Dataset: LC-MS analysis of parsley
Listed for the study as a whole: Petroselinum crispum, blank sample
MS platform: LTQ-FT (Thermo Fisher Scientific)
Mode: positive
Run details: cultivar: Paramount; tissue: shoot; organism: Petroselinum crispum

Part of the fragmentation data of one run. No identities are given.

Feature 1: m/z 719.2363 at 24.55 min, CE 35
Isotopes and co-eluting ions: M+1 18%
  275.246/349
  379.316/224
  395.258/213
  477.216/264
  485.178/275
  526.931/358
  545.054/239
  554.259/190
  557.003/586
  589.478/443
  590.716/514
  595.262/537
  621.333/468
  642.866/999
  647.041/238
  695.917/705
  700.320/831
  701.311/483

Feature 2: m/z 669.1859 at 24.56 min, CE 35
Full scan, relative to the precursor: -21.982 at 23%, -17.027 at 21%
  305.163/77
  387.342/223
  395.340/113
  419.093/95
  446.502/94
  467.358/125
  479.320/999
  506.655/138
  507.321/133
  519.425/161
  521.294/185
  535.235/178
  582.087/184
  593.352/117
  609.182/274
  613.532/141
  650.293/79
  651.275/287

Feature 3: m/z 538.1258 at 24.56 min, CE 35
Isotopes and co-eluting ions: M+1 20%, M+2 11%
  231.215/53
  233.086/62
  308.133/134
  319.115/46
  333.995/283
  335.188/488
  336.109/999
  409.159/192
  410.173/534
  411.195/943
  464.795/42
  522.326/271

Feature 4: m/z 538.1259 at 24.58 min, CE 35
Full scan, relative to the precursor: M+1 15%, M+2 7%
  231.095/82
  306.031/108
  307.062/64
  334.064/999
  335.164/528
  409.090/852
  410.215/456
  520.200/69
  521.297/109

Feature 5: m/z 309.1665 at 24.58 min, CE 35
  224.219/999
  263.147/80
  291.213/119

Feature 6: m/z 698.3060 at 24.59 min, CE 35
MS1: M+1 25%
  199.204/305
  314.267/242
  391.812/902
  431.034/352
  465.126/999
  476.471/606
  505.944/499
  507.754/497
  530.306/418
  539.987/660
  566.332/366
  569.530/374
  582.231/566
  584.225/413
  626.343/305
  652.013/718
  668.606/443
  680.217/573

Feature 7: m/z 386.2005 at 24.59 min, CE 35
  219.141/261
  223.084/215
  224.056/203
  229.193/423
  246.846/256
  253.146/187
  305.355/226
  306.094/274
  311.910/256
  326.299/186
  340.327/550
  342.244/247
  345.095/232
  367.652/356
  368.380/999
  369.324/719
  370.870/261
  374.369/290

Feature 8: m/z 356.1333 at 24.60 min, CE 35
  117.000/41
  132.114/80
  148.099/46
  160.003/508
  176.020/353
  194.052/999
  338.186/158

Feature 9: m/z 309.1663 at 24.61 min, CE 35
  224.111/999
  250.130/42
  291.230/79

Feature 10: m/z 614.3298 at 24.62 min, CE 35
  176.846/125
  228.274/109
  276.178/157
  344.059/89
  351.305/278
  397.283/92
  425.049/210
  448.141/209
  452.378/245
  481.144/393
  482.683/319
  484.810/122
  486.291/220
  504.835/180
  536.077/146
  595.799/484
  596.565/999
  597.613/429

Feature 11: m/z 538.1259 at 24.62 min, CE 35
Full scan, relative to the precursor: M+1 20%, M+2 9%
  231.095/73
  306.072/87
  307.126/49
  317.215/48
  334.044/999
  335.150/505
  409.097/800
  410.233/493
  520.236/93
  521.271/93

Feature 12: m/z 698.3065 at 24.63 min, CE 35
  402.092/387
  406.023/576
  417.396/682
  438.272/316
  450.214/442
  526.129/528
  534.319/999
  536.154/286
  547.958/554
  564.412/257
  567.120/297
  575.267/313
  576.826/227
  584.350/373
  608.228/463
  622.563/421
  650.173/267
  680.179/674

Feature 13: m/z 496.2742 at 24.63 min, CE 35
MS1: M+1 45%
  174.182/81
  237.121/213
  292.961/75
  319.855/87
  321.068/236
  346.198/70
  349.039/133
  351.115/85
  363.954/107
  367.905/236
  405.843/189
  424.073/92
  452.130/85
  454.300/85
  460.510/213
  478.298/999
  479.134/224
  483.557/81

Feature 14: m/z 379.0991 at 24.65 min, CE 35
  137.013/144
  181.025/853
  217.125/77
  231.997/90
  247.014/171
  249.749/84
  274.291/81
  289.032/163
  304.212/67
  313.332/114
  332.233/187
  333.192/226
  334.347/129
  335.209/128
  350.830/66
  360.244/237
  361.105/999
  369.435/226

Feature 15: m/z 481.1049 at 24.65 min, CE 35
  352.184/999
  463.154/76

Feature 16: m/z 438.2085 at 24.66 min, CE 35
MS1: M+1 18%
  206.143/78
  291.257/50
  353.230/999

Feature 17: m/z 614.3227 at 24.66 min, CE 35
  245.195/200
  279.175/237
  305.286/283
  320.110/379
  363.125/208
  375.814/403
  406.371/330
  480.061/582
  481.476/465
  482.430/708
  485.295/881
  511.344/229
  515.826/200
  525.051/209
  552.369/298
  570.200/688
  577.403/221
  596.296/999

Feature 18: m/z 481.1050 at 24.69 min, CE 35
  352.097/999
  463.191/77

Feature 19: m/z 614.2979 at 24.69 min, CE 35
  312.992/97
  329.698/101
  378.139/131
  406.123/180
  449.372/111
  451.883/112
  464.173/128
  481.507/221
  485.057/334
  504.536/130
  505.677/116
  507.465/154
  516.675/135
  552.175/326
  570.626/195
  582.545/152
  595.922/999
  596.913/222

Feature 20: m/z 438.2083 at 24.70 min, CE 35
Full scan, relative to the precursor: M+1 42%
  206.133/60
  291.251/57
  353.208/999
  420.226/44

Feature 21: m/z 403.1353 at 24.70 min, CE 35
  187.021/165
  205.172/184
  222.763/131
  240.210/133
  241.212/214
  258.890/76
  289.134/112
  298.703/114
  314.966/81
  325.898/116
  328.693/139
  340.327/169
  341.262/92
  359.236/316
  368.216/109
  385.076/999
  386.277/125
  393.672/138

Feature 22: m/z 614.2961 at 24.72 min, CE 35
  343.915/180
  356.139/330
  377.715/316
  402.340/498
  405.963/828
  411.217/198
  428.168/223
  452.338/244
  481.177/999
  482.372/242
  485.482/754
  498.495/192
  500.655/176
  503.373/246
  506.303/195
  516.300/218
  552.222/805
  596.099/460

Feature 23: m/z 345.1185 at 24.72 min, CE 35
  120.973/154
  137.949/44
  179.111/322
  206.785/75
  208.030/42
  213.090/44
  225.112/91
  236.099/62
  254.048/83
  327.062/616
  328.096/999

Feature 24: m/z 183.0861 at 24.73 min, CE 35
  68.918/41
  110.940/48
  129.048/99
  141.836/590
  147.050/533
  164.967/999

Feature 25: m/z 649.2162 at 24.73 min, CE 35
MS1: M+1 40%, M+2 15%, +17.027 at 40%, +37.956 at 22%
  215.000/163
  284.883/126
  288.099/97
  309.118/159
  367.142/266
  405.335/147
  425.282/235
  474.114/151
  501.391/117
  514.489/948
  516.282/108
  544.208/81
  567.998/999
  588.093/577
  601.265/662
  602.983/435
  605.246/239
  613.828/128

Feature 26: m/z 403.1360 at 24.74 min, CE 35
  187.081/96
  204.879/137
  224.016/211
  240.206/77
  241.107/180
  270.241/87
  288.179/390
  314.870/128
  329.179/95
  358.298/82
  359.290/377
  367.416/207
  368.344/105
  373.292/79
  374.135/110
  374.777/124
  384.790/999
  393.907/204

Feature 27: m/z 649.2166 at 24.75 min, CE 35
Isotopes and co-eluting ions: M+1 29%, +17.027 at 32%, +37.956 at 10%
  217.960/257
  243.186/402
  403.091/460
  424.492/287
  450.385/463
  467.997/449
  468.710/394
  484.518/400
  490.319/389
  502.376/525
  514.083/317
  532.965/309
  630.321/999
  631.337/474
  634.633/539
  635.404/798
  641.112/966
  642.844/410

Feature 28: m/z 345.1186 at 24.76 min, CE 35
  121.025/117
  138.057/46
  179.007/295
  190.108/43
  206.843/86
  208.033/52
  213.090/68
  225.143/87
  236.086/42
  254.161/68
  327.070/683
  328.013/999

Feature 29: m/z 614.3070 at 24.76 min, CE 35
  237.081/400
  270.017/385
  319.148/558
  323.155/965
  389.709/465
  406.324/543
  425.157/552
  433.909/552
  444.401/827
  480.443/737
  481.260/999
  485.322/748
  487.538/759
  518.232/615
  537.771/590
  562.468/461
  567.975/631
  596.006/756

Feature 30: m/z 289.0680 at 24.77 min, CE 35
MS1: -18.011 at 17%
  175.126/43
  185.046/128
  186.146/49
  203.174/227
  204.049/98
  213.867/94
  217.099/53
  224.883/57
  229.157/48
  231.066/45
  242.048/999
  243.119/534
  245.120/49
  260.861/149
  266.093/84
  270.303/250
  271.087/719
  280.158/88
